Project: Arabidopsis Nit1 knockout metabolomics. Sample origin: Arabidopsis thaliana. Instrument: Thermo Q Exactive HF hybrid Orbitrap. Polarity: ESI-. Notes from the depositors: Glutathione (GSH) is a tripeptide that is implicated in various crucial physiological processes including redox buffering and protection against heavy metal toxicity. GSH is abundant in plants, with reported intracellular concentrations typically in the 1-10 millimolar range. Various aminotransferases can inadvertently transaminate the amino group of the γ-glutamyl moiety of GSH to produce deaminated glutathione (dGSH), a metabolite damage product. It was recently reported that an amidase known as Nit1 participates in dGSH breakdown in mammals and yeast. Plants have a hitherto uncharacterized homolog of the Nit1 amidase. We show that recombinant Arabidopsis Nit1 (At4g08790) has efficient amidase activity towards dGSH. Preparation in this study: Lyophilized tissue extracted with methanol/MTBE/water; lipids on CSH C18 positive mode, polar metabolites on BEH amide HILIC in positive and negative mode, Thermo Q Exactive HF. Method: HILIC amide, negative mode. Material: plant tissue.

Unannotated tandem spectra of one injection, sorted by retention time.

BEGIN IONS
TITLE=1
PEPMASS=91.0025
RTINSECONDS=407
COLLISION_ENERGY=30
53.3498 814
61.7388 877
70.0486 999
72.9728 841
END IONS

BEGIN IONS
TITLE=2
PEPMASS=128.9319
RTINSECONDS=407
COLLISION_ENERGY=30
59.0428 999
67.1335 900
69.7102 935
END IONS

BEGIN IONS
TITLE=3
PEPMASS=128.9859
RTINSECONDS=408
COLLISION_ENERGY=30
62.4799 962
82.9294 898
84.7977 999
END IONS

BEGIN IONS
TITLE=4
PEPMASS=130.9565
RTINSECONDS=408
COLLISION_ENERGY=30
51.9447 740
72.9421 770
112.2805 999
118.6159 842
121.0779 791
END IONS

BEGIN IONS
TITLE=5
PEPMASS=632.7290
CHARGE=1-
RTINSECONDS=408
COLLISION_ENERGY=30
128.9585 999
212.9205 69
296.8825 147
END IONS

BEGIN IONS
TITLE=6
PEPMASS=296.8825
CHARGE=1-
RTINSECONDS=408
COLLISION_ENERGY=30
128.9585 999
END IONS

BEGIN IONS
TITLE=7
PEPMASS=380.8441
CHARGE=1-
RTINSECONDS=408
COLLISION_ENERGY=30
128.9585 999
END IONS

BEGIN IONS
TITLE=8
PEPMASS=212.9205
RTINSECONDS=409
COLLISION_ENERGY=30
128.9585 999
END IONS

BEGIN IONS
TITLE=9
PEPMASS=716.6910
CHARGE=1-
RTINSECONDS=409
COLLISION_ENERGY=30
128.9586 999
212.9211 79
217.7476 22
296.8826 217
380.8440 36
END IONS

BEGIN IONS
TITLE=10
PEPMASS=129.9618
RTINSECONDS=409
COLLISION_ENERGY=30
93.3315 698
109.7889 735
116.9343 999
END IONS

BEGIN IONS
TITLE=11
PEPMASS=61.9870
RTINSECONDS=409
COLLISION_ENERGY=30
61.9870 999
END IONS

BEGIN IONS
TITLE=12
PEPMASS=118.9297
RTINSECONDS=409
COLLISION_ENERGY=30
77.5156 999
99.3841 903
END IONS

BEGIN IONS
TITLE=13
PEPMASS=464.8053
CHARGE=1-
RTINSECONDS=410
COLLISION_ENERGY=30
128.9585 999
212.9205 35
END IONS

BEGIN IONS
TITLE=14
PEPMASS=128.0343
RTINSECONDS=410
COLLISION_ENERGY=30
82.0288 21
128.0343 999
END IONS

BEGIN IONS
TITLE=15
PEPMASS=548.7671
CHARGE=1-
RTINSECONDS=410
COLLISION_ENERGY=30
128.9585 999
212.9207 72
296.8825 81
END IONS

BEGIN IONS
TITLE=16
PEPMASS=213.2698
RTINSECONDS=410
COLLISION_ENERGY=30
128.9585 999
129.9624 22
END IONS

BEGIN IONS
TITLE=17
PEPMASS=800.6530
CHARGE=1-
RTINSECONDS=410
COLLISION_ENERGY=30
128.9585 999
212.9206 90
296.8825 268
380.8441 81
END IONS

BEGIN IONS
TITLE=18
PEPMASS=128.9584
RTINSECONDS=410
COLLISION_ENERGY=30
70.2894 999
END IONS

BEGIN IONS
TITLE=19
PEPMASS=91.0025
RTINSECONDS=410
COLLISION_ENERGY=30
75.8992 821
83.2736 903
84.2970 999
END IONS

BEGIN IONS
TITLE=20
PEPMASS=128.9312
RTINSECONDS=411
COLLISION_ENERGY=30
53.4864 786
76.0439 999
82.7079 794
123.2457 954
END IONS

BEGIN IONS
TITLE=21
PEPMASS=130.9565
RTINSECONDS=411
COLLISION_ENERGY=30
94.7364 999
104.9245 857
END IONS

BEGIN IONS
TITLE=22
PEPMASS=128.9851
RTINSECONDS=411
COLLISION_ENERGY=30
79.9958 969
97.2990 999
100.3702 900
END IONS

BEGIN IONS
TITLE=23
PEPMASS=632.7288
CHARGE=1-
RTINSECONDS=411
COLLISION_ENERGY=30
128.9585 999
212.9208 74
296.8827 165
END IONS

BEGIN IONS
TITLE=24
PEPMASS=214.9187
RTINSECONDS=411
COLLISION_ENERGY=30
128.9585 999
130.9562 899
165.9184 31
END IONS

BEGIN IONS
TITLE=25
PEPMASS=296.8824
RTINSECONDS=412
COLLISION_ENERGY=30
128.9585 999
214.0364 20
END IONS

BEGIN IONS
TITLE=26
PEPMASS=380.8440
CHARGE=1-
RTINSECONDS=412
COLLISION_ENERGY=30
128.9585 999
END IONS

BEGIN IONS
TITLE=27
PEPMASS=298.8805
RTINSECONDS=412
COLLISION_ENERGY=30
128.9585 999
130.9562 439
END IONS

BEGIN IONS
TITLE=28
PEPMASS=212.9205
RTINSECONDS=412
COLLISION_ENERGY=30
128.9586 999
END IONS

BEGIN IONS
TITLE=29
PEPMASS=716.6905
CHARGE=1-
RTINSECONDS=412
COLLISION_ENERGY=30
128.9585 999
212.9207 73
296.8826 197
380.8423 35
END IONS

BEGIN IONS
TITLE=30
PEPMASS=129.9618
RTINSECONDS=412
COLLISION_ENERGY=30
50.5827 999
81.5545 914
84.7122 955
110.2214 918
END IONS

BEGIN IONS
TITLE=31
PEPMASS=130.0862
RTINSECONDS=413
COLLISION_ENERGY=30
56.2305 23
60.5757 24
70.7824 21
77.0533 25
99.7638 22
130.0863 999
END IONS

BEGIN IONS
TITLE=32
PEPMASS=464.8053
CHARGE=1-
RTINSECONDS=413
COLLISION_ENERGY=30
128.9585 999
212.9210 34
END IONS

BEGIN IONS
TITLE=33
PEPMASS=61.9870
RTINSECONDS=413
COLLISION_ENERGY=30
61.9870 999
END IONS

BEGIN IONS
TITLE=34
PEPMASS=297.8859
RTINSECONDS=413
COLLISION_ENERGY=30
128.9586 991
129.9619 999
130.0865 124
END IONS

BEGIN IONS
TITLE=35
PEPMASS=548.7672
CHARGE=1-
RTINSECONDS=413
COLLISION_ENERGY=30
128.9585 999
212.9207 68
296.8825 91
END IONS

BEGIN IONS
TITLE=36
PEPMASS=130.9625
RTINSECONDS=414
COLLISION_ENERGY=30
50.2602 776
73.7856 969
99.5220 999
END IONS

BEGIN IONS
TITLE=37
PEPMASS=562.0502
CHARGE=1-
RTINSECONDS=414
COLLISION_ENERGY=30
74.9898 161
79.9561 95
95.9511 406
96.9589 999
134.9153 77
252.0365 54
259.0129 46
353.9916 110
414.0903 315
463.0640 49
478.0886 992
END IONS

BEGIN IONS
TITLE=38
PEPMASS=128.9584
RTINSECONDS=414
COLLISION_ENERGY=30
63.4780 907
79.7528 999
84.8313 943
END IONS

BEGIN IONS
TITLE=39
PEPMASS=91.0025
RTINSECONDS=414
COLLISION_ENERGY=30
53.1546 906
54.2688 999
END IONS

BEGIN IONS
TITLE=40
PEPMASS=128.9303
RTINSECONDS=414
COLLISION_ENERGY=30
56.0028 833
70.0943 809
96.4027 806
100.9635 828
120.2962 999
END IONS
